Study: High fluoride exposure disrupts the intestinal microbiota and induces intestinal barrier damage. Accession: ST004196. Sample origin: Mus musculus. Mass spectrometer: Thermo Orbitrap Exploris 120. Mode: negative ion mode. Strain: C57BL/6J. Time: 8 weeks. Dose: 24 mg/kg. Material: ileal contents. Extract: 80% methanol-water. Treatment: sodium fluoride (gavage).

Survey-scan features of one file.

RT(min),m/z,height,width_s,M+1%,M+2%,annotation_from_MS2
4.01,469.2801,4.0e6,8,29,-,
4.02,343.2116,6.9e6,9,20,-,C18H31O6-
4.03,514.2831,1.2e8,4,30,5,
4.04,483.2356,1.1e7,6,24,6,C21H40O10P-
4.04,321.0431,3.3e7,4,16,4,C15H13O6S-
4.07,653.3377,6.4e6,4,34,9,C30H53O15-
4.07,535.3742,5.5e6,2,34,7,
4.07,448.2364,5.5e6,6,24,4,C21H38NO7S-
4.07,530.2783,5.2e6,4,30,5,
4.08,337.0380,1.4e7,6,16,5,C15H13O7S-
4.08,439.1863,3.8e6,2,28,6,
4.08,243.1232,3.5e6,2,12,-,4-Oxododecanedioic acid; C12H20O5 [M-H]-
4.09,512.2676,8.1e7,3,30,-,
4.09,458.2749,6.9e6,4,28,5,
4.09,91.0035,5.8e6,5,-,-,
4.10,349.0012,1.5e8,6,17,2,
4.10,351.0533,2.3e7,6,17,-,C16H15O7S-
4.10,269.0450,5.3e6,6,16,-,
4.10,563.3804,4.5e6,2,38,6,
4.10,467.2641,1.8e7,2,28,-,C25H39O8-
4.11,393.1942,1.0e7,6,19,4,
4.11,523.3743,7.7e6,2,30,6,
4.11,350.9971,5.4e6,6,-,-,
4.12,259.0971,4.6e6,2,17,-,
4.12,91.0035,5.2e6,2,-,-,
4.14,418.2801,5.9e6,2,25,4,
4.14,537.3900,1.2e7,2,31,6,
4.15,253.0501,9.6e7,2,16,1,
4.15,393.0639,4.3e6,5,22,3,C18H17O8S-
4.16,677.3320,3.5e6,3,40,11,
4.17,89.0242,8.5e6,8,-,-,C3H5O3-
4.18,469.2796,8.9e7,3,27,5,
4.18,423.2741,2.5e7,4,27,5,C24H39O6-
4.18,847.5559,5.8e6,2,56,18,
4.18,459.2509,5.4e6,3,23,28,C24H40ClO6-
4.18,377.0690,1.8e7,5,19,4,C18H17O7S-
4.18,458.2750,4.5e6,3,25,-,
4.19,464.3009,5.7e6,2,-,-,
4.19,421.2585,3.9e6,4,27,-,C24H37O6-
4.19,355.1210,3.7e6,5,21,4,C17H23O6S-
4.20,207.9938,3.3e6,20,-,-,
4.21,492.2956,4.6e6,3,32,6,
4.22,569.3322,1.1e7,3,34,7,
4.23,353.0327,6.3e6,5,18,4,
4.24,483.2048,1.7e7,4,27,-,
4.25,567.3166,6.6e6,3,31,-,
4.27,418.2259,8.5e6,4,22,3,C20H36NO6S-
4.27,89.0242,8.2e6,10,-,-,C3H5O3-
4.27,296.6163,2.7e7,14,30,-,
4.27,498.2887,5.3e6,5,32,-,
4.28,514.2831,1.3e8,4,30,5,
4.28,464.3008,5.2e6,3,-,-,
4.29,409.1892,1.4e7,7,20,4,C18H33O8S-
4.29,197.8076,3.8e6,11,-,-,
4.29,453.2847,2.5e7,2,28,5,
4.30,407.2793,1.2e7,2,26,5,
4.30,421.2586,5.0e6,4,24,-,C24H37O6-
4.30,496.2730,3.4e6,4,33,-,
4.31,91.0035,5.3e6,26,-,-,
4.31,407.1736,1.2e7,11,21,4,C18H31O8S-
4.32,462.2853,9.6e6,2,29,5,
4.33,430.2260,3.4e6,3,28,-,C21H36NO6S-
4.34,451.2693,1.1e7,2,27,-,C25H39O7-
4.35,389.1630,3.4e6,6,20,-,
4.37,329.2329,4.5e6,2,22,-,
4.37,327.2170,2.2e7,3,18,-,
4.37,393.1943,1.2e7,16,20,3,C18H33O7S-
4.37,345.2273,8.8e6,3,20,2,C18H33O6-
4.37,403.2692,8.2e6,3,25,2,C21H39O7-
4.39,485.2204,3.4e7,4,27,3,
4.39,553.3371,4.0e6,2,32,6,C30H49O9-
4.41,467.2640,7.0e6,2,26,-,C25H39O8-
4.42,469.2795,9.8e7,3,27,5,
4.42,847.5556,3.5e6,2,58,20,
4.42,459.2508,3.3e6,3,30,31,C24H40ClO6-
4.43,831.5608,1.0e7,2,53,14,
4.43,425.1662,4.1e6,5,-,-,
4.43,443.2559,4.0e6,3,30,31,
4.43,453.2846,7.7e7,3,27,5,
4.43,911.5174,1.1e7,3,54,19,
4.43,815.5660,8.0e6,2,51,19,
4.44,407.2791,4.5e7,3,27,4,
4.44,331.2482,3.4e7,2,19,2,C18H35O5-
4.44,895.5225,2.1e7,3,60,22,
4.44,693.3266,7.5e6,2,41,14,
4.44,819.4915,4.3e6,2,50,14,
4.44,487.2358,2.4e8,5,27,4,
4.44,269.0449,1.1e8,3,16,2,
4.44,677.3318,6.1e6,2,44,12,
4.44,757.2884,4.9e6,2,42,17,
4.45,977.6182,3.3e6,2,58,22,
4.46,569.3317,9.8e7,2,34,7,
4.46,568.3269,5.2e6,3,-,-,
4.48,391.1783,3.2e7,9,21,3,C18H31O7S-
4.49,373.1679,3.8e7,5,20,3,C18H29O6S-
4.49,451.2692,4.1e6,4,31,-,C25H39O7-
4.49,817.4758,1.5e7,3,46,-,
4.49,365.2090,9.3e6,3,20,30,
4.49,429.1575,6.4e6,3,29,10,
4.50,329.2324,2.0e8,3,19,2,
4.50,659.4725,9.9e6,2,40,10,
4.50,392.2277,4.4e6,3,24,6,
4.50,195.8104,5.3e6,3,-,-,
4.50,753.5143,3.6e6,3,48,-,
4.50,199.8045,3.3e6,3,-,-,
4.51,197.8075,6.7e6,3,-,-,
4.51,423.2739,1.3e7,5,26,5,C24H39O6-
4.51,531.2987,3.7e6,4,29,-,
4.51,301.2013,3.5e6,3,15,-,C16H29O5-
4.52,465.3037,6.2e6,3,-,-,
4.52,464.3007,1.2e7,2,-,-,
4.52,89.0242,7.5e6,8,-,-,C3H5O3-
4.53,737.5193,5.3e6,1,50,13,
4.53,100.9333,7.9e6,8,-,-,
4.54,453.2842,4.0e8,3,28,5,
4.54,815.5653,1.1e8,2,53,14,
4.54,407.2790,3.5e7,3,28,4,C24H39O5-
4.54,895.5226,1.3e7,3,52,20,
4.54,443.2559,6.4e6,3,30,32,
4.54,525.2150,6.0e6,3,36,13,
4.54,816.0675,5.3e6,2,32,-,
4.54,507.2045,5.2e6,2,35,-,
4.54,90.6193,4.8e6,2,-,-,
4.55,811.5346,4.1e7,2,53,19,
4.56,807.5035,1.1e7,2,55,26,
4.56,439.2245,5.0e6,3,29,33,
4.56,449.2534,5.6e7,2,27,-,C25H37O7-
4.56,403.2478,5.2e7,2,26,3,C24H35O5-
4.56,891.4912,6.0e6,2,58,29,
4.56,521.1838,5.6e6,2,35,-,
4.57,451.2701,1.0e7,2,29,-,
4.57,501.3214,3.8e6,3,32,-,
4.57,957.5041,3.3e6,3,51,-,
4.58,287.2222,2.3e7,2,19,2,
4.59,815.5656,7.7e7,2,53,15,
4.59,816.0674,4.2e6,2,30,-,
4.60,977.4862,5.5e6,3,54,-,
4.61,987.5147,5.5e7,3,54,19,
4.61,941.5094,2.0e7,3,50,18,
4.62,375.1835,2.5e8,7,20,3,
4.64,570.3425,7.7e6,2,37,8,
4.64,134.8943,4.7e6,15,-,-,
4.64,393.2637,4.6e6,2,27,5,
4.64,475.1091,4.3e6,4,33,21,
4.65,373.1320,3.5e6,6,25,-,
4.66,451.2689,3.1e8,3,27,-,C25H39O7-
4.66,405.2634,2.4e8,3,26,3,
4.66,441.2403,1.4e7,3,29,32,
4.66,781.4550,3.8e6,2,49,-,
4.66,523.1995,3.5e6,2,33,-,
4.66,811.5340,2.7e8,2,53,-,
4.66,505.1888,8.0e6,3,41,-,
4.66,90.2829,5.9e6,2,-,-,
4.66,90.5064,4.0e6,1,-,-,
4.67,813.5486,3.4e8,2,51,-,
4.67,144.9231,1.2e7,9,-,-,
4.67,849.5269,4.8e6,2,-,-,
4.67,90.3952,1.3e7,2,-,-,
4.67,90.5068,6.9e6,2,-,-,
4.68,407.2803,2.3e7,3,28,6,
4.68,816.0669,6.5e6,2,24,-,
4.68,507.2053,4.9e6,3,40,-,
4.68,453.2845,3.2e8,3,28,5,
4.68,815.0588,4.0e6,2,-,-,
4.69,100.9334,1.6e7,4,-,-,
4.69,525.2153,7.6e6,4,42,12,
4.70,443.2560,3.5e6,3,-,-,
4.71,957.5045,2.2e7,3,50,18,
4.71,911.4991,1.4e7,3,52,16,
4.71,100.9334,1.1e7,5,-,-,
4.71,498.2886,3.9e6,5,39,-,
4.72,403.2479,3.5e6,3,31,-,
4.72,795.4519,2.4e7,2,44,14,C42H67O14-
4.72,449.2536,4.0e6,3,27,-,C25H37O7-
4.73,554.3477,4.4e6,3,36,-,
4.74,397.1680,1.0e7,7,22,-,C20H29O6S-
4.74,296.6164,4.9e6,12,-,-,
4.75,329.2327,1.2e7,4,20,3,
4.76,313.2378,1.4e7,3,19,2,C18H33O4-
4.77,221.0815,1.1e7,3,13,-,
4.77,327.2170,9.9e6,3,20,-,C18H31O5-
4.77,134.8944,5.2e6,10,-,-,
4.78,765.4417,1.0e7,3,47,12,
4.78,91.0035,4.1e6,3,-,-,
4.79,100.9334,1.1e7,2,-,-,
4.80,554.3479,1.2e7,2,35,7,
4.81,985.4998,7.0e6,3,57,25,
4.81,91.0035,4.3e6,2,-,-,
4.82,100.9334,1.1e7,1,-,-,
4.82,144.9232,8.7e6,2,-,-,
4.82,518.3478,9.3e6,2,32,-,C30H48NO6-
4.82,400.2695,4.7e6,2,23,4,
4.83,405.2636,2.2e7,5,26,-,
4.84,144.9231,9.2e6,2,-,-,
4.85,552.3321,1.5e7,2,38,-,C33H46NO6-
4.85,100.9334,1.2e7,2,-,-,
4.85,437.2900,7.1e6,3,26,5,C25H41O6-
4.88,451.2691,6.8e7,4,28,-,C25H39O7-
4.88,134.8944,5.8e6,2,-,-,
4.88,523.1997,5.7e6,2,42,-,
